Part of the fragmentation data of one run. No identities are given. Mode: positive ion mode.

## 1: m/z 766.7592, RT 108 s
106.9513   4; 116.9508   3; 122.9246   100; 174.9384   4
179.1251   3; 190.9115   38; 206.8862   15; 218.0718   3
242.9255   25; 258.8993   95; 274.8727   71; 305.8604   3
342.8593   6; 394.8739   14; 410.8495   9

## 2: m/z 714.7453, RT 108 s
95.1299   4; 122.9247   100; 190.9118   30; 206.8855   30
236.2205   5; 241.2198   5; 258.8987   47; 274.8729   82
290.8495   4; 394.8741   5; 549.1860   4

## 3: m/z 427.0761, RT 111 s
158.9967   4; 170.9966   10; 182.9962   4; 189.0074   8
201.0069   13; 219.0174   14; 231.0176   5; 237.0282   10
243.0172   23; 261.0279   100; 265.0224   13; 273.0274   5
279.0388   53; 291.0394   14; 321.0496   33; 337.0631   5
399.0819   5; 427.0760   15

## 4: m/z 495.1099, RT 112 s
152.8132   2; 155.0678   2; 171.0624   2; 172.0663   2
197.0128   2; 219.0222   2; 223.9133   1; 257.0323   4
258.1309   23; 259.1349   19; 260.1362   22; 274.0974   2
315.0464   6; 495.1109   100

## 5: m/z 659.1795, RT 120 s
52.0638   1; 55.8957   1; 69.0885   1; 150.0191   1
203.0529   2; 289.0786   1; 402.9858   1; 435.0895   20
479.1158   87; 489.9122   1; 641.1682   3; 659.1779   100

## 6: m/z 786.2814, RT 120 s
55.9254   1; 64.9841   1; 69.0342   3; 81.0339   4
99.0444   4; 117.8954   1; 120.0810   37; 159.1418   2
163.0389   100; 166.0862   71; 181.0489   2; 243.0868   7
271.3321   2; 325.0916   15; 423.1339   2; 493.1951   2
558.4831   2

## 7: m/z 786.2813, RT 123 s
69.0343   3; 99.0447   4; 120.0810   31; 136.0257   3
163.0388   100; 166.0862   78; 178.8952   2; 243.0861   7
261.9957   2; 282.8135   2; 325.0924   14; 340.8293   2
569.8823   3

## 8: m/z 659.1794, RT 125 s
57.0641   2; 196.9422   2; 203.0530   3; 291.1021   3
370.0057   2; 435.0897   15; 479.1162   83; 536.4728   2
603.3145   2; 641.1642   3; 659.1785   100

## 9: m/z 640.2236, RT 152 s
76.8836   1; 103.9810   2; 120.0809   53; 131.0489   2
149.0598   2; 163.0387   23; 166.0862   100; 192.8789   2
307.1231   2; 325.0926   2; 336.9806   3; 337.0154   3
471.6798   2

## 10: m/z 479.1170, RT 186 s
118.0159   1; 152.9296   1; 324.9128   1; 347.0728   1
419.7171   1; 435.0905   12; 461.1043   13; 479.1158   100

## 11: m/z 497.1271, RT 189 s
82.0631   2; 136.8777   2; 347.0715   3; 405.1164   4
435.0901   33; 451.1200   3; 453.1037   2; 479.1157   100
497.1262   97

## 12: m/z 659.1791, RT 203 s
120.0898   1; 203.0522   3; 229.0284   2; 435.0894   18
479.1159   80; 659.1788   100

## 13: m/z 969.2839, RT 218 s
328.9026   1; 435.0885   10; 463.1208   18; 479.1155   32
481.1313   32; 493.1293   6; 511.1421   100

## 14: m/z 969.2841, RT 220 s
87.9167   1; 198.2402   1; 245.0212   1; 355.6776   1
435.0890   8; 463.1203   16; 479.1162   24; 481.1314   28
481.1955   2; 493.1340   6; 511.1419   100; 660.2775   1
686.1417   2; 819.2849   2

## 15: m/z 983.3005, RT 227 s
82.8780   2; 283.8447   2; 435.0916   8; 459.1761   2
463.1212   30; 479.1150   27; 493.1303   10; 495.1469   58
511.1415   100; 581.0290   2

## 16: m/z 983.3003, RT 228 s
68.0137   1; 82.1075   1; 82.8699   1; 145.0576   1
163.0393   1; 230.8105   1; 415.3824   2; 435.0876   6
463.1207   30; 479.1165   25; 493.1321   9; 495.1471   48
511.1418   100; 520.8701   1; 707.5085   1; 748.6125   2

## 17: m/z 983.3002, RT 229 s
131.1614   2; 149.0977   1; 362.6946   1; 435.0875   8
463.1207   37; 479.1158   39; 493.1308   6; 495.1470   69
511.1418   100; 579.5710   2

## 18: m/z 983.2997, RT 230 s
78.9029   1; 106.0684   2; 163.0390   4; 328.7869   2
339.8321   2; 365.1165   2; 433.9967   2; 435.0876   5
463.1212   40; 479.1159   40; 493.1331   3; 495.1474   65
511.1419   100; 573.1478   2; 747.0697   3

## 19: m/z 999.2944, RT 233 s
435.0896   11; 479.1157   78; 493.1329   2; 511.1418   100

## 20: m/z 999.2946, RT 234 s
435.0898   13; 479.1156   45; 493.1306   5; 511.1419   100

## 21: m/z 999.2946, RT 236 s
435.0898   17; 479.1156   24; 493.1305   8; 511.1419   100

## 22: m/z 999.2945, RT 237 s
435.0895   21; 479.1159   16; 493.1318   6; 511.1419   100

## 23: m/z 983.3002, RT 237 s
163.0392   2; 181.0787   1; 190.0005   2; 190.0344   2
213.8008   2; 360.2226   2; 419.0901   2; 435.0894   20
463.1215   26; 479.1149   13; 493.1307   6; 495.1469   82
511.1416   100; 877.8923   2

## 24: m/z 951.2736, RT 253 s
90.8984   3; 93.1169   3; 163.0393   5; 184.9941   3
209.1187   3; 435.0906   8; 463.1200   38; 479.1154   43
493.1299   4; 495.1456   14; 511.1423   77; 604.5664   4
690.7753   4; 747.1317   4; 828.4890   4; 875.2233   10
919.2445   52; 951.2737   100

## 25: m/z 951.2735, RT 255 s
115.1249   3; 163.0389   3; 165.1478   2; 435.0921   10
463.1205   37; 479.1142   33; 493.1302   4; 495.1453   16
511.1418   65; 531.9407   3; 719.6155   4; 875.2220   12
919.2455   45; 951.2741   100

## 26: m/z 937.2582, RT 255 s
82.8704   6; 85.0333   4; 112.9868   5; 125.0358   5
196.9153   4; 300.2003   5; 337.0371   6; 427.3254   5
435.0896   10; 463.1209   43; 479.1160   41; 481.1312   16
497.1289   43; 514.2383   5; 806.3195   7; 880.0683   6
919.2488   47; 937.2596   100

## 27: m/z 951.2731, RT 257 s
149.8783   3; 163.0385   3; 298.1243   3; 328.1986   3
419.0993   3; 435.0900   15; 447.1276   4; 463.1209   40
479.1075   27; 493.1339   7; 495.1489   22; 502.1620   3
511.1417   77; 875.2245   14; 919.2469   42; 933.2560   5
933.6052   3; 951.2729   100

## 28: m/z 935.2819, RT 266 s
163.0390   5; 176.1910   4; 349.3272   5; 404.6866   5
420.4836   5; 463.1208   78; 495.1474   58; 511.1453   7
513.0905   7; 615.8387   5; 619.6970   5; 763.6599   5
903.2532   45; 917.2278   6; 935.2758   100

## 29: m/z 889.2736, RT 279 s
82.8676   5; 135.1194   5; 340.2280   6; 449.1419   100
463.1199   35; 889.2731   69

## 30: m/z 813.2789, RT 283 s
75.8961   4; 163.0374   6; 174.1793   5; 215.2009   5
299.0730   38; 373.1464   73; 463.1212   100; 524.1024   6
537.1933   13; 551.4875   6; 739.2025   49; 813.2763   65

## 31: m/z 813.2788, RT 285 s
168.8739   5; 299.0736   79; 304.2339   5; 373.1465   70
463.1211   100; 498.1581   6; 521.7554   6; 537.1951   9
559.6272   7; 610.9127   7; 739.2051   54; 813.2785   53

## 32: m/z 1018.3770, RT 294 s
99.0447   7; 116.1203   4; 122.8889   4; 288.2407   5
295.0598   23; 323.0548   100; 337.0746   7; 388.8844   4
467.0969   87; 485.1071   12; 647.1583   6; 745.2007   8

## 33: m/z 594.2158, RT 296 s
90.1268   1; 104.9548   1; 199.1901   1; 221.2198   1
270.1308   2; 292.2818   1; 295.6893   1; 347.0740   2
421.1101   14; 450.1367   4; 492.1478   37; 520.1477   9
535.1780   8; 553.1885   13; 594.2156   100

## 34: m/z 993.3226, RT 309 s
163.0394   3; 317.0001   4; 435.0900   9; 463.1207   31
466.3397   2; 479.1194   31; 497.0782   28; 535.1804   8
537.1940   12; 553.1895   43; 566.3141   2; 745.7842   3
765.3020   2; 875.2207   20; 893.2354   2; 919.2460   76
975.3069   5; 993.3204   100

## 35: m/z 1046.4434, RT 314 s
99.0444   8; 147.0440   14; 155.1067   1; 163.0389   100
243.0853   1; 309.0964   9; 325.0916   17; 405.1176   2
423.1274   3

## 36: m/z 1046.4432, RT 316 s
99.0444   7; 147.0440   18; 163.0388   100; 173.1170   1
243.0863   1; 309.0964   11; 325.0915   16; 405.1181   1
423.1276   3

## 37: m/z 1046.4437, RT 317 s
97.0285   3; 99.0445   7; 128.9184   1; 147.0440   61
163.0389   100; 309.0968   27; 325.0917   16; 405.1140   2
420.4055   2; 423.1282   3; 517.0718   2

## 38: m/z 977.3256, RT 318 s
159.8315   1; 163.0388   2; 238.0710   1; 463.1209   78
481.1374   3; 519.1851   2; 537.1941   61; 553.1855   2
634.2115   1; 723.2000   1; 729.1990   1; 859.2267   2
903.2522   69; 959.3106   3; 962.3138   2; 977.3252   100

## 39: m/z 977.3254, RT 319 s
163.0388   2; 164.0418   1; 172.8129   1; 195.2150   1
242.0845   1; 245.7621   1; 463.1206   80; 519.1846   2
537.1940   61; 553.1922   2; 687.5656   1; 723.2115   2
757.9282   1; 865.7581   1; 899.7535   2; 903.2520   69
959.3158   2; 977.3243   100

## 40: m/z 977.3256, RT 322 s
163.0381   2; 419.0951   3; 447.1290   2; 463.1209   100
479.1146   2; 481.1307   1; 519.1846   2; 535.1761   1
537.1940   67; 551.9088   1; 553.1918   2; 559.5734   1
859.2292   4; 903.2520   59; 959.3087   3; 977.3253   88

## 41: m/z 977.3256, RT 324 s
163.0399   1; 214.7742   1; 249.9229   1; 287.3442   1
419.0965   3; 447.1278   3; 463.1208   100; 479.1122   3
481.1352   3; 519.1819   3; 537.1942   58; 553.1905   4
579.1878   1; 797.2755   1; 859.2245   3; 903.2513   48
959.3077   3; 977.3257   83

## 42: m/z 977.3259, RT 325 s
249.8407   1; 304.2695   2; 419.0977   2; 435.0883   2
447.1276   4; 463.1209   100; 479.1186   5; 481.1331   3
519.1869   6; 537.1943   73; 553.1926   5; 638.7515   1
644.4523   2; 671.0040   2; 859.2308   3; 864.5721   2
903.2527   38; 977.3250   95

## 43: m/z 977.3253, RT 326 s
296.2145   2; 362.4260   2; 404.8616   2; 419.0941   4
447.1280   5; 463.1207   100; 479.1145   3; 481.1326   4
519.1827   6; 537.1945   74; 553.1924   5; 560.7191   3
661.6160   2; 705.9695   2; 859.2122   3; 903.2495   28
959.3319   3; 977.3238   87

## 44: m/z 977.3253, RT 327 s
73.9996   2; 78.0424   2; 97.1146   3; 213.8307   3
287.1585   3; 447.1262   4; 463.1211   83; 479.1122   6
481.1322   6; 519.1840   7; 537.1940   76; 553.1908   6
859.2211   4; 869.4185   3; 903.2513   37; 959.3130   4
977.3250   100

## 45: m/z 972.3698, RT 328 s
69.0342   3; 81.0340   2; 83.0496   2; 99.0444   4
147.0439   12; 155.1068   1; 163.0389   100; 164.0422   1
225.0754   2; 243.0859   2; 309.0959   3; 325.0915   12
405.1176   3; 423.1285   4

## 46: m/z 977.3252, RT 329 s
71.8872   3; 163.0388   5; 415.2039   4; 463.1207   89
479.1157   6; 537.1946   69; 553.1846   7; 745.9373   5
903.2524   35; 959.3058   7; 977.3253   100

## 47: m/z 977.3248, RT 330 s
97.9521   4; 173.8245   6; 279.2828   5; 419.7018   6
463.1213   83; 537.1934   79; 745.7601   7; 903.2526   33
959.3046   9; 977.3245   100

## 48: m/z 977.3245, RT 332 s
135.0610   6; 161.0215   5; 207.2665   6; 277.8109   4
463.1207   93; 463.1831   6; 519.1855   7; 537.1937   94
745.8743   5; 903.2526   16; 925.8903   5; 934.7382   5
977.3245   100

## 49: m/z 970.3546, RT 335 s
135.0439   2; 145.0284   1; 147.0441   7; 163.0389   100
179.0696   1; 181.0495   7; 204.0145   1; 243.0867   2
261.0778   2; 307.0842   2; 309.0968   2; 323.0759   32
325.0916   16; 405.1183   3; 421.1123   4; 423.1281   6
439.1227   2; 584.5102   2

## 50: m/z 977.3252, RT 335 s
96.8948   3; 386.4594   4; 463.1207   100; 537.1926   38
662.3921   4; 903.2573   18; 977.3252   69

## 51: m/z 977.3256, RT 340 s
187.8547   4; 253.1202   6; 279.2524   5; 311.6758   5
441.2299   6; 463.1210   100; 481.1300   14; 519.1813   11
537.1926   75; 903.2526   8; 977.3242   95

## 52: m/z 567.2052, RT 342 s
102.0566   2; 143.9780   2; 163.0381   2; 242.9578   2
337.0818   3; 337.1169   3; 407.9583   2; 435.0897   29
450.1181   2; 451.1207   4; 467.1175   12; 493.1322   20
567.2040   100

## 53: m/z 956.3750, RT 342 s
69.0342   3; 69.8794   2; 76.9304   2; 83.0496   13
147.0439   24; 163.0388   100; 164.0424   3; 309.0931   4
325.0910   5; 337.0757   3; 337.1109   5; 425.1441   12
549.8811   3; 670.6743   3; 749.5381   3; 919.6404   3

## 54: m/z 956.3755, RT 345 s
69.0346   7; 73.0649   3; 83.0499   14; 99.0443   4
147.0440   46; 163.0388   100; 309.0975   13; 325.0930   9
335.2579   4; 359.8932   3; 423.1272   5; 425.1416   6
495.9548   4; 526.1902   3; 651.5862   3; 692.4194   3
751.5306   3; 893.0520   4

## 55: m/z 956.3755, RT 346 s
78.9319   4; 83.0496   14; 99.0449   4; 123.0365   4
147.0441   43; 163.0388   100; 325.0907   7; 335.2578   4
425.1429   11; 523.1816   4; 747.1226   5

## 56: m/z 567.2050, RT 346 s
435.0901   8; 450.1111   7; 467.1168   21; 493.1314   64
567.2039   100

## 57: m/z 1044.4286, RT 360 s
81.0340   4; 83.0497   2; 97.0289   3; 99.0443   10
155.1068   3; 163.0389   100; 181.0484   2; 243.0871   2
311.8614   2; 323.0558   2; 325.0920   11; 337.1067   4
337.1418   3; 421.7166   2; 423.1275   2; 530.2188   2
865.5387   2; 1038.2900   2

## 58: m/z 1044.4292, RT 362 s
81.0342   3; 83.0502   2; 97.0291   4; 99.0445   11
115.9078   1; 155.1070   4; 163.0388   100; 219.1721   1
225.0766   2; 243.0859   3; 256.1302   2; 314.2151   1
325.0917   11; 405.1181   3; 423.1317   3; 773.8776   2
777.3664   2; 917.3473   1

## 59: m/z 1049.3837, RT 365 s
79.9010   5; 82.8692   5; 105.9990   6; 143.1823   6
337.0802   12; 337.1166   13; 519.1836   7; 676.8315   7
741.2830   7; 931.2751   25; 975.3047   68; 1049.3816   100

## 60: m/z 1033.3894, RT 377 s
181.1246   3; 337.1046   7; 337.1413   8; 342.6983   4
463.1220   10; 519.1846   10; 537.1940   7; 634.9585   4
745.9714   4; 959.3096   27; 1033.3876   100

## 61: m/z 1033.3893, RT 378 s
73.9188   5; 247.1378   6; 289.2003   7; 337.0955   8
337.1308   11; 418.9056   7; 463.1202   7; 519.1873   9
537.1874   10; 745.8384   11; 959.3141   50; 1033.3904   100

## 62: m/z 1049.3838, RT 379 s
73.0700   4; 90.9277   4; 466.2524   5; 923.0078   5
931.2810   35; 947.3343   5; 963.1082   5; 975.3087   88
1049.3822   100

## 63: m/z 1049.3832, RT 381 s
127.0997   5; 130.8481   5; 177.9030   4; 319.9804   5
357.7129   6; 514.4244   6; 519.1821   9; 535.1794   6
537.1938   7; 609.2491   5; 731.6508   5; 747.0800   6
800.3747   6; 818.9999   6; 931.2890   25; 975.3084   74
1031.3696   7; 1049.3802   100

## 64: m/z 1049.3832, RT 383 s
80.9580   5; 165.8564   5; 253.8661   6; 303.9067   6
304.9183   6; 337.1071   13; 337.1422   7; 408.0208   6
479.1122   7; 519.1863   9; 535.1790   8; 714.3884   6
745.8634   9; 931.2853   21; 975.3140   25; 1049.3816   100

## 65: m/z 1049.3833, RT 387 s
78.9790   3; 304.9620   3; 337.0938   5; 337.1302   5
376.1062   3; 435.0914   9; 463.1184   3; 535.1734   4
609.2504   37; 636.9875   4; 692.7444   3; 793.7192   4
846.5359   4; 875.2169   5; 880.3846   3; 931.2823   13
975.3076   36; 1049.3815   100

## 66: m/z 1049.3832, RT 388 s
98.9174   3; 116.9839   2; 218.8807   3; 223.2328   3
260.0280   3; 363.2269   3; 435.0914   5; 479.1163   8
593.2540   16; 609.2518   35; 775.5901   5; 875.2274   8
931.2836   9; 975.3094   18; 1031.3640   6; 1049.3812   100

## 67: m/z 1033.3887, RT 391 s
78.9529   5; 85.0629   4; 93.1013   6; 463.1227   9
468.8988   6; 519.1840   11; 553.2497   5; 553.5477   6
611.7947   6; 959.3141   44; 1033.3861   100

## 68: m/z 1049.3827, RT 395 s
116.0869   3; 143.0471   2; 198.1325   2; 381.7281   3
435.0866   4; 457.9359   3; 479.1157   13; 535.1774   5
593.2559   81; 593.3450   6; 911.6152   4; 1049.3820   100

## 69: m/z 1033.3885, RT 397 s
72.0382   2; 272.7708   3; 330.0804   3; 463.1221   13
519.1828   8; 537.1935   6; 593.2550   22; 593.7523   4
728.0017   3; 745.9326   3; 959.3112   25; 1033.3864   100

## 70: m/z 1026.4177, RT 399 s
145.0278   4; 147.0437   4; 153.0905   11; 163.0389   100
192.0811   2; 307.0806   4; 323.0780   4; 325.0911   21
326.2361   3; 337.1346   3; 371.2070   3; 373.3883   3
403.1014   6; 421.1116   13; 423.1279   17; 678.9487   3
745.9656   4; 747.2130   5

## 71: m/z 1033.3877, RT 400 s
78.9137   1; 463.1214   17; 519.1868   2; 537.1970   3
550.3123   2; 592.2457   2; 593.2562   37; 959.3114   4
1033.3866   100

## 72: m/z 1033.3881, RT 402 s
92.9838   1; 102.0399   1; 112.0991   1; 388.7466   1
463.1200   19; 519.1860   3; 537.1934   2; 565.1498   1
592.2433   1; 593.2565   58; 821.4699   1; 853.3405   1
959.3160   2; 1033.3873   100

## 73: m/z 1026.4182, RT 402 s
153.0907   8; 163.0389   100; 212.1363   2; 241.0702   3
243.0863   3; 307.0828   3; 325.0918   20; 337.1124   2
403.1040   4; 405.1173   3; 421.1129   13; 423.1282   14
435.3617   2; 519.1492   2; 745.8443   2; 747.2101   5
803.3123   2; 976.0662   2

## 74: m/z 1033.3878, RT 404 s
463.1206   18; 519.1854   1; 593.2565   99; 959.3129   1
1033.3872   100

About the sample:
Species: Dicksonia antarctica
Mass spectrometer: Orbitrap Fusion
Study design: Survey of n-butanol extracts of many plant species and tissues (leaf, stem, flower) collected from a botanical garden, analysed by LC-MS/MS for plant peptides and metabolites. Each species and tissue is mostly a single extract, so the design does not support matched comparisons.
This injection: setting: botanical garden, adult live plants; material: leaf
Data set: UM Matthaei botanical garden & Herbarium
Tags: Plant peptides
